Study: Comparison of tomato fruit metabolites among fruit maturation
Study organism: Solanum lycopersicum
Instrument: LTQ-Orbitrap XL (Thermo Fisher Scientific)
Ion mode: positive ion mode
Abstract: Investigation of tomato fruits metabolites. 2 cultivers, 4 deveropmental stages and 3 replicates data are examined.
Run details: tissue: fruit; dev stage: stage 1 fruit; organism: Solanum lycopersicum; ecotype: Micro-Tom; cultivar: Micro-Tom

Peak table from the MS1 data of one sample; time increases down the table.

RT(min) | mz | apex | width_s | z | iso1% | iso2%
56.25 | 746.562 | 3.0e5 | 33 | 1 | 39 | -
56.37 | 702.536 | 5.3e5 | 36 | 1 | 37 | 8
56.53 | 658.510 | 7.8e5 | 38 | 1 | 36 | 8
56.76 | 614.484 | 1.0e6 | 39 | 1 | 34 | 6
56.88 | 570.457 | 1.2e6 | 38 | 1 | 32 | 5
56.96 | 280.263 | 4.1e5 | 22 | 1 | 20 | 2
57.02 | 526.431 | 1.4e6 | 38 | 1 | 27 | 4
57.22 | 482.405 | 1.2e6 | 41 | 1 | 28 | -
57.34 | 438.379 | 1.1e6 | 39 | 1 | 24 | 3
57.56 | 394.353 | 4.8e5 | 42 | 1 | 24 | -
57.56 | 377.326 | 3.7e5 | 40 | 1 | 25 | -
59.64 | 256.263 | 4.9e5 | 23 | 1 | 17 | 2
59.70 | 716.552 | 4.6e5 | 46 | 1 | 40 | 9
59.83 | 352.321 | 4.2e5 | 28 | 1 | 23 | 3
59.89 | 672.525 | 6.2e5 | 47 | 1 | 38 | 8
60.11 | 628.499 | 8.6e5 | 45 | 1 | 34 | 6
60.32 | 584.473 | 1.0e6 | 48 | 1 | 33 | 5
60.53 | 540.447 | 1.1e6 | 47 | 1 | 30 | 4
60.87 | 496.421 | 1.0e6 | 50 | 1 | 29 | -
61.09 | 452.394 | 8.8e5 | 50 | 1 | 26 | -
61.33 | 391.342 | 3.2e5 | 49 | 1 | 26 | -
61.39 | 408.368 | 4.7e5 | 49 | 1 | 25 | 3
61.47 | 282.279 | 4.7e6 | 24 | 1 | 20 | 2
62.45 | 282.279 | 3.3e5 | 32 | 1 | 19 | -
66.63 | 637.305 | 1.5e6 | 20 | 1 | 37 | 7
66.63 | 654.332 | 1.1e6 | 20 | 1 | 36 | 7
67.77 | 359.316 | 3.1e5 | 21 | 1 | 23 | -
74.35 | 338.342 | 1.0e6 | 23 | 1 | 23 | 2
75.21 | 391.284 | 3.1e5 | 26 | 1 | 26 | 3
83.30 | 144.982 | 3.1e5 | 16 | - | - | -
83.56 | 144.982 | 3.1e5 | 14 | - | - | -
83.87 | 144.982 | 3.1e5 | 14 | - | - | -
84.63 | 144.982 | 3.2e5 | 30 | - | - | -
88.60 | 236.184 | 3.5e5 | 473 | - | - | -
96.53 | 308.001 | 6.8e5 | 4186 | 1 | 15 | 99
97.73 | 1123.678 | 3.7e5 | 709 | 1 | 60 | 23
97.88 | 141.958 | 3.8e5 | 6 | - | - | -
97.90 | 139.988 | 2.2e6 | 6 | 1 | 5 | 38
97.90 | 186.981 | 6.8e5 | 6 | 1 | 6 | 13
97.90 | 125.986 | 4.9e5 | 7 | 1 | 2 | -
